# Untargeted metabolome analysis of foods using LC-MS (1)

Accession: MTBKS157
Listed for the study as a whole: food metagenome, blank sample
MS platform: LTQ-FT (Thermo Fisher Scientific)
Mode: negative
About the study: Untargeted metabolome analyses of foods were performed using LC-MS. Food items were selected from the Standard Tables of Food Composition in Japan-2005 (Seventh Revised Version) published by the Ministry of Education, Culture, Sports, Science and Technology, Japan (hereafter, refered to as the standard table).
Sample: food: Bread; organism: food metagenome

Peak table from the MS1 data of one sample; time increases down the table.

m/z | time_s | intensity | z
561.395 | 5302 | 6.8e3 | -
750.211 | 5305 | 2.5e4 | -
612.650 | 5305 | 2.4e4 | -
967.433 | 5305 | 2.2e4 | -
959.686 | 5305 | 2.1e4 | -
1120.623 | 5305 | 2.0e4 | -
677.029 | 5305 | 1.9e4 | -
1124.127 | 5305 | 1.8e4 | -
1127.653 | 5305 | 1.7e4 | -
424.980 | 5305 | 1.6e4 | -
673.225 | 5305 | 1.5e4 | -
1122.373 | 5305 | 1.5e4 | -
564.370 | 5305 | 1.3e4 | 1
1125.887 | 5305 | 1.2e4 | -
483.076 | 5305 | 1.1e4 | -
483.726 | 5305 | 1.0e4 | -
113.069 | 5305 | 8.7e3 | -
966.133 | 5305 | 8.6e3 | -
751.780 | 5305 | 8.6e3 | -
368.316 | 5305 | 7.0e3 | -
516.233 | 5305 | 6.6e3 | -
480.172 | 5305 | 6.6e3 | -
960.969 | 5305 | 6.4e3 | -
565.322 | 5307 | 3.5e4 | 1
690.582 | 5307 | 3.0e4 | -
613.851 | 5307 | 2.9e4 | -
517.720 | 5307 | 2.4e4 | -
516.975 | 5307 | 2.1e4 | -
789.233 | 5307 | 2.1e4 | -
519.215 | 5307 | 2.1e4 | 1
552.469 | 5307 | 2.0e4 | -
394.623 | 5307 | 1.8e4 | -
1381.126 | 5307 | 1.6e4 | -
424.975 | 5307 | 1.6e4 | -
481.136 | 5307 | 1.4e4 | -
460.392 | 5307 | 1.3e4 | -
502.244 | 5307 | 1.3e4 | -
846.081 | 5307 | 1.3e4 | -
920.768 | 5307 | 1.2e4 | -
674.488 | 5307 | 1.0e4 | -
559.452 | 5307 | 1.0e4 | -
566.701 | 5307 | 9.2e3 | -
368.312 | 5307 | 8.8e3 | -
518.093 | 5307 | 8.2e3 | -
565.353 | 5307 | 8.0e3 | -
611.608 | 5307 | 7.7e3 | -
1084.760 | 5307 | 6.8e3 | -
450.791 | 5307 | 6.7e3 | -
516.727 | 5307 | 6.5e3 | -
1083.818 | 5307 | 6.4e3 | -
564.312 | 5309 | 3.9e4 | -
279.233 | 5309 | 2.9e4 | -
504.300 | 5309 | 2.9e4 | -
216.740 | 5309 | 1.8e4 | -
1083.734 | 5309 | 1.7e4 | 1
1083.558 | 5309 | 1.3e4 | -
1088.685 | 5309 | 9.9e3 | -
371.207 | 5309 | 8.1e3 | -
564.429 | 5309 | 7.7e3 | -
564.402 | 5309 | 7.4e3 | -
112.868 | 5311 | 2.8e4 | -
564.299 | 5311 | 2.0e4 | -
424.984 | 5311 | 1.1e4 | -
1354.021 | 5311 | 1.0e4 | -
564.352 | 5315 | 3.4e4 | -
564.354 | 5315 | 2.4e4 | -
613.835 | 5315 | 2.0e4 | -
564.362 | 5315 | 1.7e4 | -
564.405 | 5315 | 7.1e3 | -
564.413 | 5315 | 6.5e3 | -
564.366 | 5317 | 1.5e4 | 1
371.090 | 5317 | 1.4e4 | -
1084.586 | 5317 | 1.3e4 | -
564.374 | 5317 | 1.2e4 | 1
216.941 | 5317 | 9.8e3 | -
564.386 | 5317 | 9.4e3 | -
502.246 | 5317 | 8.2e3 | -
606.344 | 5317 | 7.7e3 | -
1082.666 | 5317 | 7.6e3 | -
394.623 | 5319 | 1.2e4 | -
561.979 | 5321 | 7.9e3 | -
556.310 | 5321 | 7.2e3 | -
564.422 | 5321 | 6.8e3 | -
613.873 | 5324 | 1.9e4 | -
789.262 | 5324 | 1.4e4 | -
504.293 | 5324 | 1.2e4 | -
552.489 | 5324 | 1.2e4 | -
1381.144 | 5326 | 1.3e4 | -
582.326 | 5326 | 9.5e3 | -
424.987 | 5326 | 9.5e3 | -
502.256 | 5326 | 7.2e3 | -
595.347 | 5326 | 7.0e3 | -
1083.486 | 5326 | 6.6e3 | -
564.409 | 5326 | 6.4e3 | -
394.625 | 5328 | 9.5e3 | -
504.322 | 5328 | 8.0e3 | -
565.322 | 5331 | 2.2e4 | -
1309.902 | 5333 | 1.3e4 | 1
790.565 | 5335 | 1.4e4 | 1
690.561 | 5337 | 2.0e4 | -
613.833 | 5337 | 2.0e4 | -
789.209 | 5337 | 1.4e4 | -
394.610 | 5337 | 1.2e4 | -
424.963 | 5337 | 1.1e4 | -
502.227 | 5337 | 7.6e3 | -
1104.887 | 5337 | 6.6e3 | -
690.571 | 5339 | 1.9e4 | -
613.841 | 5339 | 1.8e4 | -
789.220 | 5339 | 1.4e4 | -
552.459 | 5339 | 1.3e4 | -
394.614 | 5339 | 9.1e3 | -
460.386 | 5339 | 7.1e3 | -
504.294 | 5339 | 6.4e3 | -
608.359 | 5341 | 3.2e4 | -
1127.696 | 5341 | 1.8e4 | -
1267.911 | 5345 | 1.7e4 | -
920.768 | 5345 | 7.0e3 | -
1128.698 | 5348 | 1.3e4 | -
581.323 | 5350 | 3.4e4 | -
1101.662 | 5350 | 1.4e4 | -
460.395 | 5350 | 7.1e3 | -
1270.874 | 5355 | 2.4e4 | 1
1155.691 | 5355 | 6.5e3 | -
1266.908 | 5357 | 2.0e4 | -
565.322 | 5357 | 1.1e4 | -
1151.656 | 5357 | 1.1e4 | 1
552.474 | 5357 | 9.3e3 | -
394.622 | 5357 | 7.6e3 | -
1296.890 | 5359 | 1.2e4 | 1
564.301 | 5359 | 9.6e3 | -
1307.877 | 5359 | 7.6e3 | -
609.362 | 5361 | 1.0e4 | 1
636.354 | 5361 | 6.8e3 | -
1269.871 | 5366 | 3.1e4 | -
1268.916 | 5366 | 1.0e4 | -
1345.904 | 5366 | 9.2e3 | 1
940.600 | 5366 | 8.8e3 | -
632.320 | 5373 | 1.0e4 | 1
492.128 | 5375 | 1.8e4 | -
490.131 | 5375 | 1.7e4 | -
784.450 | 5375 | 1.0e4 | 1
613.869 | 5377 | 9.3e3 | -
690.599 | 5377 | 9.3e3 | -
789.256 | 5377 | 6.6e3 | -
564.319 | 5380 | 1.7e4 | -
1305.870 | 5387 | 2.5e4 | 1
537.329 | 5387 | 1.2e4 | -
1056.666 | 5387 | 7.7e3 | 1
985.631 | 5395 | 1.2e4 | 1
877.482 | 5397 | 2.3e4 | 1
466.295 | 5399 | 4.2e4 | 1
408.276 | 5407 | 9.6e3 | 1
816.577 | 5409 | 1.9e4 | 1
297.244 | 5409 | 1.6e4 | 1
483.312 | 5409 | 1.1e4 | 1
801.549 | 5420 | 1.2e4 | -
989.608 | 5425 | 2.5e4 | 1
1025.585 | 5425 | 1.4e4 | 1
749.584 | 5430 | 1.4e4 | -
773.583 | 5438 | 8.7e3 | -
885.553 | 5443 | 1.1e4 | 1
681.408 | 5443 | 8.9e3 | -
727.413 | 5446 | 2.0e4 | 1
877.482 | 5448 | 3.0e4 | 1
800.546 | 5448 | 2.6e4 | -
749.572 | 5451 | 8.2e3 | -
794.556 | 5461 | 7.5e3 | 1
750.586 | 5461 | 6.3e3 | -
595.290 | 5472 | 4.0e4 | 1
293.212 | 5480 | 1.6e4 | 1
255.233 | 5480 | 7.6e3 | 1
1046.635 | 5480 | 6.4e3 | 1
1056.665 | 5483 | 1.7e4 | 1
490.130 | 5486 | 2.2e4 | 1
494.124 | 5486 | 8.3e3 | 1
987.593 | 5499 | 2.0e4 | 1
1017.604 | 5510 | 3.3e4 | 1
553.316 | 5512 | 2.6e4 | 1
517.339 | 5512 | 1.3e4 | 1
1003.588 | 5520 | 2.3e4 | 1
1049.595 | 5520 | 1.0e4 | 1
575.308 | 5523 | 6.6e3 | 1
827.565 | 5526 | 4.1e4 | 1
807.504 | 5526 | 1.6e4 | -
833.520 | 5531 | 2.8e4 | -
852.578 | 5531 | 2.3e4 | -
1033.598 | 5537 | 3.4e4 | 1
1023.569 | 5540 | 1.1e4 | 1
838.562 | 5545 | 7.6e3 | 1
772.515 | 5545 | 6.5e3 | -
1017.604 | 5551 | 3.4e4 | 1
1007.574 | 5551 | 8.0e3 | 1
781.489 | 5551 | 6.7e3 | -
474.263 | 5584 | 2.6e4 | -
492.310 | 5595 | 2.2e4 | -
281.249 | 5595 | 1.2e4 | -
1082.679 | 5595 | 6.6e3 | 1
380.281 | 5608 | 8.2e3 | -
501.271 | 5611 | 1.7e4 | 1
788.536 | 5614 | 3.4e4 | -
834.523 | 5617 | 1.2e4 | -
802.561 | 5625 | 2.7e4 | -
744.556 | 5625 | 1.3e4 | -
441.302 | 5628 | 1.6e4 | 1
1015.588 | 5628 | 1.0e4 | 1
821.520 | 5628 | 6.5e3 | -
853.581 | 5631 | 1.1e4 | -
722.499 | 5633 | 1.7e4 | -
808.508 | 5633 | 6.7e3 | -
883.536 | 5636 | 3.7e4 | -
737.539 | 5636 | 1.2e4 | -
884.539 | 5645 | 1.8e4 | -
760.515 | 5645 | 1.1e4 | -
803.565 | 5648 | 1.1e4 | -
733.552 | 5658 | 1.1e4 | -
480.971 | 5664 | 4.0e4 | 1
784.450 | 5664 | 3.9e4 | 1
494.125 | 5664 | 1.7e4 | -
454.154 | 5664 | 9.3e3 | -
550.142 | 5664 | 6.9e3 | -
401.255 | 5670 | 1.8e4 | 1
777.392 | 5670 | 1.6e4 | 1
761.583 | 5673 | 8.0e3 | -
774.531 | 5673 | 7.2e3 | -
544.967 | 5675 | 7.2e3 | -
741.505 | 5684 | 7.4e3 | -
501.271 | 5690 | 3.9e4 | 1
623.454 | 5692 | 1.2e4 | 1
1011.613 | 5707 | 2.4e4 | 1
1001.585 | 5709 | 1.1e4 | 1
965.609 | 5709 | 8.0e3 | 1
677.376 | 5712 | 2.1e4 | 1
269.212 | 5712 | 1.4e4 | 1
688.484 | 5712 | 8.4e3 | -
740.502 | 5721 | 2.0e4 | -
853.482 | 5732 | 2.0e4 | 1
843.453 | 5735 | 8.0e3 | 1
920.589 | 5737 | 1.0e4 | 1
1182.821 | 5737 | 7.0e3 | 1
1106.789 | 5740 | 1.4e4 | 1
1088.742 | 5740 | 1.0e4 | 1
1132.806 | 5740 | 1.0e4 | 1
1103.826 | 5740 | 7.9e3 | 1
623.454 | 5757 | 2.7e4 | 1
767.521 | 5766 | 9.5e3 | 1
816.533 | 5786 | 1.1e4 | -
295.228 | 5789 | 1.6e4 | 1
364.286 | 5792 | 7.6e3 | 1
703.356 | 5800 | 1.7e4 | 1
719.315 | 5812 | 2.6e4 | 1
271.228 | 5812 | 1.3e4 | -
603.339 | 5818 | 3.0e4 | 1
766.517 | 5821 | 1.8e4 | -
595.290 | 5823 | 9.5e3 | -
492.127 | 5829 | 2.7e4 | 1
784.450 | 5829 | 2.2e4 | 1
613.337 | 5849 | 3.2e4 | 1
623.366 | 5849 | 1.9e4 | 1
900.563 | 5855 | 1.1e4 | -
703.393 | 5867 | 1.7e4 | 1
719.315 | 5879 | 1.1e4 | 1
703.356 | 5888 | 2.0e4 | 1
503.323 | 5911 | 1.8e4 | 1
453.286 | 5922 | 7.2e3 | 1
877.510 | 5934 | 7.4e3 | 1
841.534 | 5937 | 6.9e3 | 1
827.553 | 5942 | 2.7e4 | 1
1098.674 | 5954 | 2.0e4 | 1
415.271 | 5954 | 7.1e3 | 1
539.300 | 5954 | 6.5e3 | 1
719.315 | 5968 | 1.8e4 | 1
998.658 | 5974 | 2.5e4 | 1
265.148 | 5976 | 1.7e4 | -
871.544 | 5982 | 1.2e4 | 1
825.539 | 5982 | 8.1e3 | -
1007.574 | 5988 | 3.2e4 | 1
971.599 | 5988 | 1.4e4 | 1
465.313 | 5996 | 2.4e4 | 1
1059.613 | 5999 | 2.2e4 | 1
551.285 | 5999 | 2.1e4 | 1
670.231 | 5999 | 7.7e3 | 1
1081.595 | 6001 | 8.4e3 | 1
1256.664 | 6004 | 6.6e3 | 1
503.287 | 6007 | 3.3e4 | 1
629.355 | 6007 | 2.4e4 | 1
719.489 | 6007 | 7.9e3 | 1
705.400 | 6009 | 1.4e4 | 1
715.429 | 6009 | 1.1e4 | 1
410.274 | 6009 | 7.0e3 | -
861.515 | 6012 | 1.6e4 | 1
809.544 | 6012 | 6.5e3 | 1
855.549 | 6014 | 4.2e4 | 1
1281.867 | 6014 | 7.2e3 | 1
558.325 | 6016 | 6.6e3 | -
1034.634 | 6018 | 3.7e4 | -
1044.663 | 6018 | 2.3e4 | 1
473.247 | 6018 | 2.0e4 | 1
1027.637 | 6018 | 1.8e4 | 1
775.560 | 6018 | 1.5e4 | -
613.858 | 6018 | 9.5e3 | -
1036.636 | 6018 | 7.9e3 | 1
835.363 | 6018 | 7.7e3 | 1
565.316 | 6018 | 6.8e3 | -
552.474 | 6018 | 6.7e3 | -
789.240 | 6018 | 6.6e3 | -
566.319 | 6018 | 6.5e3 | -
846.524 | 6021 | 2.0e4 | 1
607.459 | 6021 | 2.0e4 | 1
297.153 | 6021 | 9.7e3 | 1
529.339 | 6021 | 8.0e3 | -
807.505 | 6021 | 6.7e3 | 1
717.473 | 6021 | 6.5e3 | 1
339.236 | 6021 | 6.3e3 | -
766.518 | 6023 | 2.5e4 | -
847.517 | 6023 | 1.3e4 | 1
453.272 | 6023 | 1.3e4 | -
299.260 | 6023 | 8.1e3 | -
770.572 | 6023 | 7.9e3 | 1
768.514 | 6023 | 7.5e3 | 1
794.594 | 6023 | 6.4e3 | 1
397.255 | 6025 | 3.2e4 | 1
740.502 | 6025 | 2.4e4 | 1
719.315 | 6025 | 2.1e4 | 1
429.245 | 6025 | 2.1e4 | 1
411.234 | 6025 | 1.7e4 | 1
443.224 | 6025 | 1.5e4 | 1
816.533 | 6025 | 1.4e4 | -
677.551 | 6025 | 1.4e4 | 1
744.557 | 6025 | 1.2e4 | -
737.539 | 6025 | 1.2e4 | 1
407.266 | 6025 | 1.2e4 | -
810.588 | 6025 | 1.1e4 | -
827.566 | 6025 | 1.1e4 | -
690.572 | 6025 | 8.7e3 | -
713.441 | 6025 | 7.7e3 | 1
225.223 | 6025 | 7.0e3 | -
805.424 | 6028 | 2.9e4 | 1
573.325 | 6028 | 1.7e4 | 1
598.290 | 6028 | 1.1e4 | -
608.319 | 6028 | 1.0e4 | 1
555.318 | 6028 | 8.1e3 | -
588.261 | 6028 | 6.7e3 | 1
792.533 | 6028 | 6.6e3 | 1
879.462 | 6028 | 6.4e3 | 1
767.521 | 6030 | 1.3e4 | -
690.586 | 6030 | 9.1e3 | -
557.322 | 6033 | 3.1e4 | -
613.832 | 6035 | 1.0e4 | -
551.285 | 6037 | 3.2e4 | 1
1260.857 | 6037 | 1.3e4 | 1
670.232 | 6039 | 1.7e4 | 1
592.299 | 6039 | 1.5e4 | 1
613.867 | 6039 | 1.2e4 | -
690.599 | 6039 | 1.2e4 | -
937.578 | 6039 | 1.1e4 | 1
1234.840 | 6039 | 1.0e4 | 1
1316.846 | 6039 | 9.3e3 | 1
105.862 | 6039 | 8.9e3 | -
1087.633 | 6039 | 8.3e3 | 1
552.482 | 6039 | 8.1e3 | -
1097.570 | 6039 | 8.0e3 | -
394.633 | 6039 | 6.3e3 | -
605.444 | 6042 | 1.0e4 | 1
529.282 | 6042 | 1.0e4 | -
849.488 | 6042 | 8.1e3 | 1
841.480 | 6042 | 7.5e3 | 1
1046.620 | 6042 | 6.4e3 | 1
1333.798 | 6042 | 6.4e3 | 1
555.332 | 6044 | 1.5e4 | 1
565.361 | 6044 | 1.0e4 | 1
1033.599 | 6044 | 7.1e3 | 1
1049.667 | 6044 | 6.6e3 | 1
439.284 | 6046 | 1.1e4 | -
613.848 | 6046 | 7.8e3 | -
839.460 | 6046 | 6.5e3 | 1
565.316 | 6049 | 3.0e4 | 1
981.582 | 6049 | 1.1e4 | -
575.345 | 6049 | 1.0e4 | -
1009.570 | 6049 | 9.1e3 | -
821.384 | 6049 | 7.8e3 | -
873.637 | 6049 | 6.8e3 | 1
959.634 | 6051 | 2.4e4 | 1
949.650 | 6051 | 1.9e4 | 1
924.589 | 6051 | 1.5e4 | 1
982.582 | 6051 | 1.2e4 | 1
609.351 | 6054 | 4.6e4 | 1
570.215 | 6054 | 3.1e4 | 1
503.287 | 6054 | 2.6e4 | 1
1401.899 | 6054 | 1.9e4 | 1
1134.824 | 6054 | 1.4e4 | 1
805.554 | 6054 | 1.3e4 | 1
1419.963 | 6054 | 1.3e4 | 1
741.465 | 6054 | 9.5e3 | 1
779.447 | 6054 | 9.2e3 | 1
819.533 | 6054 | 7.2e3 | 1
1131.861 | 6054 | 7.0e3 | 1
967.645 | 6054 | 7.0e3 | 1
492.283 | 6054 | 6.9e3 | 1
789.229 | 6054 | 6.9e3 | -
475.293 | 6054 | 6.3e3 | -
